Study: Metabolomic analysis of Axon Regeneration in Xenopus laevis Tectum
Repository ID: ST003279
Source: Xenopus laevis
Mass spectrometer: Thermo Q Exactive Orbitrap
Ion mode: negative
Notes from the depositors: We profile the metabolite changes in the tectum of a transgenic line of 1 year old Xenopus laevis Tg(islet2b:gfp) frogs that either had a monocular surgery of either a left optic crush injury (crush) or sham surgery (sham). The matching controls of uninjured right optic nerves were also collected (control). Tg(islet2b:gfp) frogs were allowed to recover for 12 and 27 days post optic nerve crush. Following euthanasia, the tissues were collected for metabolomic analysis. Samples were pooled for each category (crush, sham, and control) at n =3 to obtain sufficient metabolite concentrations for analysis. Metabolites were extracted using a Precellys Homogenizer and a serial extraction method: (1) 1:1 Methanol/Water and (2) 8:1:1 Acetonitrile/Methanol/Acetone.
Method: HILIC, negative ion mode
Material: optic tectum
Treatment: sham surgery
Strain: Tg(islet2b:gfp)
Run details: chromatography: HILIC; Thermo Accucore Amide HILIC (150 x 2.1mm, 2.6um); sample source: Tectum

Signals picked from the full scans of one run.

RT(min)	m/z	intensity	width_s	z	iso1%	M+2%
12.36	102.9556	6.4e3	5	-	-	-
12.36	93.0065	4.7e3	5	-	-	-
12.36	87.7219	1.7e3	17	-	-	-
12.42	286.0813	4.5e4	4	-	-	-
12.42	136.8622	3.9e4	5	-	-	-
12.42	92.0058	3.2e4	5	-	-	-
12.42	235.0836	2.6e4	4	1	14	-
12.42	180.9725	2.3e4	5	-	-	-
12.42	201.8017	2.2e4	4	-	-	-
12.42	128.9586	2.2e4	6	-	-	-
12.42	119.0340	2.0e4	6	-	-	-
12.42	178.9767	1.6e4	4	-	-	-
12.42	219.8551	1.6e4	6	-	-	-
12.42	189.8576	1.5e4	7	-	-	-
12.42	248.9607	1.3e4	5	-	-	-
12.42	205.8394	1.2e4	5	-	-	-
12.42	162.9816	1.0e4	7	-	-	-
12.42	194.9883	8.0e3	6	-	-	-
12.42	381.1605	5.8e3	5	-	-	-
12.42	135.9701	4.7e3	4	-	-	-
12.42	214.1347	4.3e3	4	-	-	-
12.42	209.8335	4.0e3	4	-	-	-
12.42	130.9557	2.9e3	9	-	-	-
12.42	167.8358	1.2e3	23	-	-	-
12.47	134.8936	1.2e4	12	-	-	-
12.47	135.8938	1.8e3	29	-	-	-
12.49	160.8410	1.9e4	4	-	-	-
12.50	201.8017	3.6e4	4	-	-	-
12.50	235.0836	3.0e4	4	-	-	-
12.50	219.8552	2.6e4	7	-	-	-
12.50	180.9725	2.5e4	4	-	-	-
12.50	258.0468	2.3e4	4	-	-	-
12.50	207.8365	1.9e4	6	-	-	-
12.50	205.8394	1.8e4	4	-	-	-
12.50	178.9767	1.8e4	4	-	-	-
12.50	162.9816	1.4e4	4	-	-	-
12.50	248.9607	1.2e4	7	-	-	-
12.50	68.9945	7.8e3	5	-	-	-
12.50	113.9879	7.3e3	4	-	-	-
12.50	214.1348	6.2e3	4	-	-	-
